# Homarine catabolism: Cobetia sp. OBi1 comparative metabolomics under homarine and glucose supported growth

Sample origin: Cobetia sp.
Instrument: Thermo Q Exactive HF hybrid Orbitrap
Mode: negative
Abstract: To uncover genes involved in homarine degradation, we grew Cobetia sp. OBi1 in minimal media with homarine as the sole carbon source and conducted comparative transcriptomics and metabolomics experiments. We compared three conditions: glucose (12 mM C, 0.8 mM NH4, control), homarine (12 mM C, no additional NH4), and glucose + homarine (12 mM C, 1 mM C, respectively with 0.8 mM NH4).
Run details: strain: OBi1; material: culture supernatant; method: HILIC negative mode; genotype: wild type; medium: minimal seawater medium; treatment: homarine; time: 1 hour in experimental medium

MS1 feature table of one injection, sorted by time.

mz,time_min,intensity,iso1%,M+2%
256.977,12.57,1.7e5,-,-
96.056,12.57,8.4e4,-,-
165.078,12.57,7.0e4,-,-
188.954,12.59,4.9e4,-,-
99.008,12.60,5.2e4,-,-
107.986,12.62,2.2e5,-,-
228.981,12.64,2.8e5,-,-
171.983,12.64,8.5e4,-,-
158.016,12.64,4.8e4,-,-
155.988,12.65,1.1e5,-,-
122.035,12.68,1.6e5,-,-
194.997,12.68,1.3e5,-,-
149.046,12.68,1.2e5,-,-
119.024,12.68,8.2e4,-,-
339.201,12.71,3.6e5,-,-
96.976,12.71,3.1e5,-,-
297.154,12.71,3.0e5,-,-
256.237,12.71,2.3e5,-,-
66.009,12.71,2.3e5,-,-
248.080,12.71,2.0e5,-,-
175.062,12.71,1.7e5,-,-
228.070,12.71,1.6e5,-,-
216.981,12.71,1.2e5,-,-
108.019,12.71,1.2e5,-,-
65.997,12.71,1.1e5,-,-
187.062,12.71,9.5e4,-,-
111.019,12.71,7.2e4,-,-
184.991,12.71,6.0e4,-,-
61.005,12.71,5.7e4,-,-
141.000,12.73,1.9e5,-,-
93.019,12.73,1.0e5,-,-
271.999,12.73,8.9e4,-,-
113.986,12.73,7.3e4,-,-
122.002,12.73,6.8e4,-,-
61.010,12.73,6.3e4,-,-
170.028,12.73,5.2e4,-,-
129.030,12.73,4.8e4,-,-
181.014,12.74,3.1e5,-,-
171.067,12.74,2.8e5,-,-
210.060,12.74,2.1e5,-,-
133.051,12.74,2.1e5,-,-
122.035,12.74,1.9e5,-,-
245.013,12.74,1.7e5,-,-
162.067,12.74,1.6e5,-,-
90.009,12.74,1.6e5,-,-
172.062,12.74,1.2e5,-,-
198.079,12.74,1.1e5,-,-
160.051,12.74,9.9e4,-,-
135.056,12.74,9.9e4,-,-
133.040,12.74,7.5e4,-,-
283.638,12.74,7.4e4,-,-
89.013,12.74,7.0e4,-,-
184.063,12.74,6.8e4,-,-
146.035,12.74,6.7e4,-,-
161.083,12.74,6.5e4,-,-
283.630,12.74,6.3e4,-,-
228.089,12.74,5.2e4,-,-
174.067,12.74,5.1e4,-,-
322.919,12.74,4.9e4,-,-
115.076,12.76,2.3e5,-,-
227.058,12.76,9.6e4,-,-
61.027,12.76,6.1e4,-,-
110.024,12.76,5.1e4,-,-
272.925,12.76,4.9e4,-,-
185.083,12.77,5.4e4,-,-
63.961,12.77,5.2e4,-,-
238.949,12.79,9.1e4,-,-
227.616,12.79,8.1e4,-,-
212.017,12.79,7.3e4,-,-
212.238,12.79,4.8e4,-,-
121.029,12.81,2.7e5,-,-
112.998,12.81,1.1e5,-,-
154.014,12.81,4.8e4,-,-
93.019,12.82,5.3e4,-,-
92.024,12.84,3.4e5,-,-
131.036,12.84,3.3e5,-,-
121.051,12.84,3.0e5,-,-
118.040,12.84,2.8e5,-,-
186.078,12.84,2.2e5,-,-
147.067,12.84,1.7e5,-,-
144.056,12.84,1.7e5,-,-
202.074,12.84,1.2e5,-,-
115.003,12.84,1.2e5,-,-
121.040,12.84,1.2e5,-,-
146.072,12.84,1.1e5,-,-
116.024,12.84,9.8e4,-,-
72.008,12.84,9.1e4,-,-
173.047,12.84,8.8e4,-,-
173.083,12.84,8.5e4,-,-
134.072,12.84,7.5e4,-,-
226.995,12.84,6.5e4,-,-
174.974,12.84,5.6e4,-,-
138.941,12.84,4.8e4,-,-
161.045,12.85,2.5e5,-,-
61.027,12.87,8.1e4,-,-
61.036,12.87,7.2e4,-,-
163.024,12.87,5.4e4,-,-
184.938,12.88,7.4e4,-,-
71.013,12.88,7.3e4,-,-
82.960,12.90,7.9e4,-,-
61.004,12.90,7.7e4,-,-
180.996,12.93,1.7e5,52,-
139.937,12.93,1.2e5,-,-
293.177,12.93,9.1e4,-,-
90.009,12.93,9.0e4,-,-
101.035,12.93,5.4e4,-,-
258.922,12.94,7.2e4,-,-
100.003,12.98,6.4e4,-,-
283.630,12.98,5.8e4,-,-
191.999,12.98,5.5e4,-,-
72.992,12.98,5.3e4,-,-
112.985,12.98,5.0e4,-,-
177.981,12.99,9.4e4,-,-
297.154,12.99,5.7e4,-,-
114.935,12.99,5.5e4,-,-
137.024,13.01,6.4e4,-,-
159.011,13.01,5.6e4,-,-
93.017,13.04,5.9e4,-,-
197.999,13.05,1.1e5,-,-
278.964,13.05,5.9e4,-,-
100.490,13.05,5.8e4,-,-
138.978,13.07,3.6e5,-,-
170.004,13.08,2.6e5,-,-
183.491,13.08,2.1e5,-,-
188.994,13.08,6.2e4,-,-
187.062,13.08,5.2e4,-,-
155.988,13.10,2.3e5,-,-
108.019,13.12,1.1e5,-,-
113.023,13.12,5.9e4,-,-
92.024,13.13,3.0e5,-,-
136.051,13.13,2.4e5,-,-
122.035,13.13,2.2e5,-,-
61.017,13.13,2.0e5,-,-
124.051,13.13,1.6e5,-,-
66.009,13.13,1.5e5,-,-
171.983,13.13,1.1e5,-,-
65.997,13.13,9.6e4,-,-
172.062,13.13,9.4e4,-,-
184.063,13.13,9.4e4,-,-
192.972,13.13,8.3e4,-,-
134.072,13.13,7.8e4,-,-
160.051,13.13,7.6e4,-,-
61.036,13.13,7.6e4,-,-
69.008,13.13,7.5e4,-,-
111.019,13.13,7.1e4,-,-
116.024,13.13,6.5e4,-,-
165.078,13.13,6.5e4,-,-
146.035,13.13,5.3e4,-,-
133.059,13.13,5.3e4,-,-
110.043,13.13,5.0e4,-,-
129.030,13.15,5.7e4,-,-
90.009,13.19,9.1e4,-,-
61.009,13.21,5.3e4,-,-
188.954,13.21,5.2e4,-,-
101.035,13.22,5.5e4,-,-
93.018,13.22,5.3e4,-,-
103.998,13.22,4.9e4,-,-
200.997,13.24,5.0e4,-,-
144.975,13.25,5.2e4,-,-
270.009,13.27,1.0e5,-,-
232.925,13.29,5.2e4,-,-
248.080,13.30,6.2e4,-,-
121.044,13.30,5.6e4,-,-
212.132,13.30,5.3e4,-,-
174.974,13.30,4.8e4,-,-
65.997,13.32,1.5e5,-,-
328.926,13.32,1.2e5,-,-
61.036,13.32,7.4e4,-,-
69.008,13.32,5.9e4,-,-
116.024,13.32,5.6e4,-,-
202.074,13.32,5.2e4,-,-
134.981,13.35,1.4e5,-,-
61.004,13.35,7.5e4,-,-
158.016,13.36,6.0e4,-,-
297.154,13.36,4.8e4,-,-
177.078,13.38,7.6e4,-,-
84.019,13.38,5.3e4,-,-
125.035,13.39,8.9e4,-,-
215.997,13.41,3.4e5,-,-
100.985,13.41,2.0e5,-,-
82.960,13.41,5.7e4,-,-
227.202,13.41,5.4e4,-,-
250.948,13.42,1.1e5,-,-
152.986,13.42,5.5e4,-,-
280.986,13.44,1.4e5,-,-
61.036,13.46,7.2e4,-,-
100.039,13.47,7.2e4,-,-
94.994,13.47,5.9e4,-,-
180.981,13.49,3.5e5,-,-
186.988,13.49,2.1e5,-,-
109.941,13.49,1.8e5,-,-
186.078,13.49,1.7e5,-,-
107.043,13.49,1.4e5,-,-
256.945,13.49,1.2e5,-,-
298.957,13.49,1.2e5,-,-
146.072,13.49,8.9e4,-,-
61.115,13.50,3.0e5,-,-
96.969,13.50,2.6e5,-,-
98.024,13.50,2.1e5,-,-
61.017,13.52,1.8e5,-,-
